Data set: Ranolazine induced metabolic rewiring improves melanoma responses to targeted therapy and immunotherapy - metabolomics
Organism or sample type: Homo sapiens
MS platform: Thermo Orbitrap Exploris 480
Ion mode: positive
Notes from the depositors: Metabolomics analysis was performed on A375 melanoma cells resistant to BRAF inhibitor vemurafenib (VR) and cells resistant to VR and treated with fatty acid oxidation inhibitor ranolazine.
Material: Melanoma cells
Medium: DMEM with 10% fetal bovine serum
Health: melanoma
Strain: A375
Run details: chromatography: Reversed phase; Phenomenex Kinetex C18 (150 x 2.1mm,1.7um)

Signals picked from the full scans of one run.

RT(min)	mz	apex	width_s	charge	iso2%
2.72	140.082	1.1e6	4	1	-
2.72	96.068	2.1e5	11	-	-
2.72	125.071	1.6e5	5	-	-
2.72	100.039	1.5e5	2	-	-
2.72	100.063	1.3e5	7	-	-
2.72	96.056	1.2e5	9	-	-
2.72	227.410	1.2e5	3	-	-
2.72	121.064	8.5e4	2	-	-
2.72	71.060	6.4e4	7	-	-
2.72	117.066	6.3e4	2	-	-
2.72	123.055	5.8e4	8	-	-
2.72	141.066	5.3e4	3	-	-
2.73	184.986	4.9e5	8	1	-
2.73	147.984	5.1e4	18	-	-
2.73	125.090	2.0e5	8	-	-
2.73	297.240	7.5e4	2	-	-
2.73	150.128	6.0e4	14	-	-
2.73	796.526	5.6e4	12	-	-
2.74	374.303	8.1e4	2	-	-
2.74	718.575	6.9e4	18	-	-
2.74	229.141	5.2e4	29	-	-
2.74	522.437	5.0e4	9	-	-
2.74	111.020	1.1e6	2	-	-
2.74	247.167	3.9e5	21	-	-
2.74	102.128	2.1e5	23	-	-
2.74	610.184	1.7e5	13	1	38
2.74	352.321	1.1e5	2	-	-
2.75	427.246	6.1e4	2	-	-
2.75	138.066	9.2e4	11	-	-
2.75	614.484	6.7e4	4	-	-
2.75	165.077	6.6e4	8	-	-
2.76	111.020	9.2e5	2	-	-
2.76	126.103	7.2e5	5	-	-
2.76	112.087	4.7e5	9	-	-
2.76	131.082	2.1e5	1	-	-
2.76	570.458	1.3e5	3	-	-
2.76	139.123	6.4e4	9	-	-
2.76	248.170	5.4e4	17	-	-
2.77	69.045	2.4e5	41	-	-
2.78	158.964	6.0e4	14	-	-
2.78	183.160	5.5e4	2	-	-
2.78	526.432	3.6e5	3	1	-
2.78	487.361	1.8e5	4	1	-
2.78	531.387	5.1e4	4	-	-
2.79	482.405	8.5e5	3	1	-
2.79	112.112	4.5e5	8	-	-
2.79	90.977	1.4e5	17	-	-
2.79	195.123	1.0e5	8	-	-
2.79	726.561	6.1e4	15	-	-
2.79	99.014	5.9e4	4	-	-
2.79	171.160	5.5e4	6	-	-
2.79	443.334	5.1e5	4	1	-
2.79	663.366	8.4e4	2	-	-
2.79	210.171	5.1e4	5	-	-
2.79	222.171	5.1e4	3	-	-
2.80	642.437	8.1e5	2	1	11
2.80	234.132	6.6e5	2	2	-
2.80	647.392	4.7e5	2	1	-
2.80	331.284	3.4e5	2	1	-
2.80	377.326	2.7e5	3	1	-
2.80	254.645	2.6e5	2	2	-
2.80	850.251	2.6e5	6	1	58
2.80	313.274	2.1e5	2	1	-
2.80	188.000	1.7e5	2	-	-
2.80	704.452	1.6e5	3	1	-
2.80	685.436	1.3e5	2	-	-
2.80	140.068	1.3e5	2	-	-
2.80	766.537	1.1e5	36	-	-
2.80	400.312	1.1e5	4	-	-
2.80	239.237	9.8e4	2	-	-
2.80	358.244	8.4e4	1	-	-
2.80	213.619	7.3e4	2	-	-
2.80	235.132	6.8e4	2	-	-
2.80	668.453	6.4e4	3	1	-
2.80	278.132	5.6e4	9	-	-
2.80	151.098	2.3e5	5	-	-
2.80	227.408	1.3e5	6	-	-
2.80	115.050	1.2e5	6	-	-
2.80	420.332	7.5e4	2	-	-
2.81	558.343	1.3e5	2	1	-
2.81	563.298	6.4e4	1	-	-
2.81	350.327	6.5e5	4	-	-
2.81	355.282	3.4e5	4	1	-
2.81	300.113	9.4e4	19	-	-
2.81	767.542	8.1e4	15	2	-
2.81	311.256	5.2e4	3	-	-
2.82	163.098	6.0e5	8	-	-
2.82	399.308	4.5e5	3	-	-
2.82	107.061	1.6e5	1	-	-
2.82	181.145	1.4e5	5	-	-
2.82	150.103	1.3e5	5	-	-
2.82	175.098	1.1e5	6	-	-
2.82	196.156	1.0e5	5	-	-
2.82	206.140	9.0e4	5	-	-
2.82	100.059	8.1e4	5	-	-
2.82	108.068	8.0e4	3	-	-
2.82	197.103	5.8e4	12	-	-
2.82	191.129	5.5e4	4	-	-
2.82	176.093	5.2e4	10	-	-
2.82	130.134	5.0e4	5	-	-
2.82	269.138	5.0e4	18	-	-
2.82	162.090	4.9e4	2	-	-
2.82	128.118	1.0e6	4	-	-
2.82	87.092	9.5e5	2	-	-
2.82	113.107	3.4e5	3	-	-
2.82	333.300	1.4e5	4	-	-
2.82	183.989	6.8e4	3	-	-
2.82	770.510	4.9e4	11	-	-
2.83	99.092	2.5e5	4	-	-
2.83	155.129	2.4e5	9	-	-
2.83	70.065	2.1e5	4	-	-
2.83	138.103	1.9e5	3	-	-
2.83	169.145	1.6e5	7	-	-
2.83	72.081	1.6e5	6	-	-
2.83	536.166	8.9e4	18	-	-
2.83	127.123	5.5e4	4	-	-
2.83	121.966	5.5e4	23	-	-
2.83	716.212	5.1e4	6	-	-
2.84	351.330	1.5e5	4	-	-
2.84	450.379	6.1e5	2	1	-
2.84	554.176	3.4e5	1	1	28
2.84	725.557	1.5e5	20	-	-
2.84	714.214	1.4e5	6	1	-
2.84	284.331	1.2e5	5	-	-
2.84	371.101	7.7e4	2	-	-
2.86	647.392	1.5e5	2	1	-
2.86	455.335	6.8e4	2	-	-
2.87	213.619	6.3e4	3	-	-
2.87	234.132	1.2e6	6	2	-
2.87	378.757	4.0e5	4	2	-
2.87	254.645	3.6e5	5	-	-
2.87	683.544	3.3e5	2	1	-
2.87	793.558	1.2e5	11	-	-
2.87	233.134	7.4e4	7	2	-
2.87	689.023	6.2e4	3	2	-
2.87	781.053	6.2e4	2	-	-
2.87	357.747	5.3e4	5	-	-
2.87	522.885	5.1e4	4	-	-
2.88	96.068	1.7e5	2	-	-
2.88	348.311	5.7e4	2	-	-
2.88	523.383	6.0e5	3	2	-
2.88	239.237	2.3e5	4	1	-
2.88	235.132	1.4e5	5	2	-
2.88	255.147	1.1e5	6	-	-
2.88	688.521	7.9e4	2	1	-
2.88	735.573	5.6e4	5	-	-
2.88	724.017	5.0e4	6	-	-
2.89	357.246	1.1e5	3	-	-
2.90	571.887	5.1e4	9	2	-
2.90	128.118	5.9e5	3	1	-
2.90	188.000	2.7e5	6	-	-
2.90	558.879	6.0e4	8	-	-
2.91	438.379	1.1e5	3	1	-
2.91	179.129	9.5e4	2	-	-
2.91	255.645	1.1e5	5	-	-
2.91	355.283	7.0e4	4	-	-
2.92	394.353	9.4e4	4	1	-
2.92	213.619	5.7e4	3	-	-
2.92	111.522	5.5e4	2	-	-
2.92	559.380	5.4e4	6	-	-
2.92	90.008	5.2e4	3	-	-
2.93	123.079	7.1e5	1	-	-
2.93	101.035	1.2e5	2	-	-
2.93	82.053	1.1e5	3	-	-
2.94	110.071	3.1e5	3	-	-
2.94	129.066	7.1e4	3	-	-
2.94	72.081	5.0e4	6	-	-
2.97	425.215	9.2e5	10	1	3
2.97	89.507	8.5e5	17	-	-
2.97	182.985	5.9e5	12	-	-
2.97	111.020	5.4e5	4	-	-
2.97	755.540	3.9e5	18	-	-
2.97	680.480	2.8e5	8	-	-
2.97	154.990	2.7e5	12	-	-
2.97	452.395	2.3e5	2	1	-
2.97	663.454	1.4e5	10	1	-
2.97	284.331	1.2e5	12	1	-
2.97	496.421	9.4e4	4	1	-
2.97	300.113	8.8e4	21	-	-
2.97	726.505	7.3e4	5	1	-
2.97	383.204	6.5e4	8	-	-
2.97	76.160	5.7e4	5	-	-
2.98	457.350	1.5e5	3	1	-
2.98	549.150	1.2e5	5	1	27
2.98	90.507	7.4e4	3	-	-
2.98	87.092	6.5e5	1	-	-
2.98	128.118	6.3e5	1	-	-
2.98	126.103	5.1e5	1	-	-
2.98	97.076	4.0e5	1	-	-
2.98	111.092	3.9e5	1	-	-
2.98	112.087	3.4e5	1	-	-
2.98	95.061	2.5e5	1	-	-
2.98	155.129	1.9e5	1	-	-
2.98	151.098	1.6e5	1	-	-
2.98	181.145	9.1e4	1	-	-
2.99	177.113	1.1e5	3	-	-
2.99	175.098	8.3e4	1	-	-
2.99	566.176	6.0e4	4	1	-
2.99	391.342	5.7e4	2	-	-
2.99	536.166	5.1e4	15	-	-
